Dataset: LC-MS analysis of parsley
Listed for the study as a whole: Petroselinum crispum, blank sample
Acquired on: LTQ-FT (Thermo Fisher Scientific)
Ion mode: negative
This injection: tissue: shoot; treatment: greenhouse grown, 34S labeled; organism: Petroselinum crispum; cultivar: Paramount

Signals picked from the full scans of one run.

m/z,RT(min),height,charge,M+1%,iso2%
899.4570,82.85,3.9e3,-,-,-
669.4343,82.85,3.5e3,-,-,-
423.2525,82.85,3.1e3,-,-,-
531.1697,83.16,7.4e3,-,-,-
650.0086,83.16,6.6e3,-,-,-
163.0400,83.16,5.3e3,-,-,-
717.4381,83.16,4.9e3,-,-,-
880.9457,83.16,2.2e3,-,-,-
857.5218,83.48,7.9e3,-,-,-
759.4288,83.48,2.1e3,-,-,-
607.1590,83.78,4.7e3,-,-,-
744.9630,83.78,2.1e3,-,-,-
644.9547,83.78,1.7e3,-,-,-
694.9567,84.09,5.7e3,-,-,-
858.5238,84.40,2.4e3,-,-,-
391.1609,84.40,1.8e3,-,-,-
824.8112,84.40,1.2e3,-,-,-
340.2044,84.71,7.9e3,-,-,-
847.4752,84.71,3.3e3,-,-,-
805.5131,84.71,3.2e3,-,-,-
710.4820,84.71,2.1e3,-,-,-
780.9458,84.71,1.9e3,-,-,-
771.5736,84.71,1.9e3,-,-,-
635.3602,85.03,2.1e3,-,-,-
893.5539,85.03,2.0e3,-,-,-
812.4645,85.03,1.7e3,-,-,-
908.5032,85.34,3.4e3,-,-,-
791.5691,85.34,1.5e3,-,-,-
490.1294,85.34,9.7e2,-,-,-
716.5225,85.65,8.0e3,-,-,-
579.2627,85.65,4.3e3,-,-,-
830.9519,85.65,2.7e3,-,-,-
387.1661,85.65,2.7e3,-,-,-
718.4327,85.65,2.6e3,-,-,-
564.1415,85.65,2.4e3,-,-,-
736.4914,85.65,2.0e3,-,-,-
492.1291,85.65,1.6e3,-,-,-
694.3917,85.96,6.4e3,-,-,-
281.2490,85.96,5.4e3,-,-,-
711.3988,85.96,5.2e3,-,-,-
929.4745,85.96,5.0e3,-,-,-
570.5107,85.96,4.0e3,1,33,-
790.5521,85.96,3.8e3,-,-,-
684.4694,85.96,2.4e3,-,-,-
327.2178,85.96,1.5e3,-,-,-
387.1140,85.96,7.5e2,-,-,-
811.4682,86.28,4.1e3,1,44,-
676.3995,86.28,3.3e3,-,-,-
513.1445,86.59,1.1e3,-,-,-
824.7146,86.90,1.0e3,-,-,-
709.3779,87.22,5.5e3,-,-,-
581.2815,87.22,3.3e3,-,-,-
481.2571,87.22,2.8e3,-,-,-
388.1718,87.22,5.8e2,-,-,-
737.4253,87.53,3.3e3,-,-,-
1381.2083,87.53,2.7e3,-,-,-
375.2938,87.53,2.4e3,-,-,-
1104.9736,87.53,2.2e3,-,-,-
315.7163,87.53,2.0e3,-,-,-
897.4793,87.53,1.9e3,-,-,-
789.2796,87.53,1.6e3,-,-,-
341.2510,87.53,1.3e3,-,-,-
433.1692,87.53,1.1e3,-,-,-
849.5738,87.84,6.1e3,-,-,-
770.5711,87.84,4.0e3,-,-,-
675.3926,87.84,3.3e3,-,-,-
805.5219,87.84,3.0e3,-,-,-
841.5465,87.84,2.6e3,-,-,-
909.5282,87.84,2.3e3,-,-,-
806.4985,87.84,2.1e3,-,-,-
513.3151,87.84,1.8e3,-,-,-
430.9769,87.84,1.7e3,-,-,-
595.2895,88.15,4.5e3,-,-,-
845.4852,88.15,1.2e3,-,-,-
714.5034,88.46,2.1e3,-,-,-
899.4947,88.46,1.6e3,-,-,-
683.4624,88.78,6.2e3,-,-,-
767.4223,88.78,3.8e3,-,-,-
858.5342,88.78,2.0e3,-,-,-
880.9327,88.78,2.0e3,-,-,-
736.5002,88.78,1.9e3,-,-,-
731.9576,88.78,1.7e3,-,-,-
898.5711,88.78,1.6e3,-,-,-
492.1249,88.78,9.0e2,-,-,-
693.3914,89.09,7.5e3,-,-,-
855.4760,89.09,4.3e3,-,-,-
327.2543,89.09,2.7e3,-,-,-
908.5137,89.09,2.0e3,-,-,-
791.4977,89.09,1.7e3,-,-,-
607.1571,89.41,5.3e3,-,-,-
795.5024,89.41,3.6e3,-,-,-
407.1925,89.41,2.9e3,-,-,-
651.1515,89.41,2.3e3,-,-,-
850.5812,89.72,3.0e3,-,-,-
709.4794,90.03,6.8e3,1,35,-
698.4851,90.03,1.7e3,-,-,-
1365.9970,90.03,1.5e3,-,-,-
679.1483,90.03,9.2e2,-,-,-
863.4871,90.34,3.8e3,-,-,-
520.2712,90.34,2.0e3,-,-,-
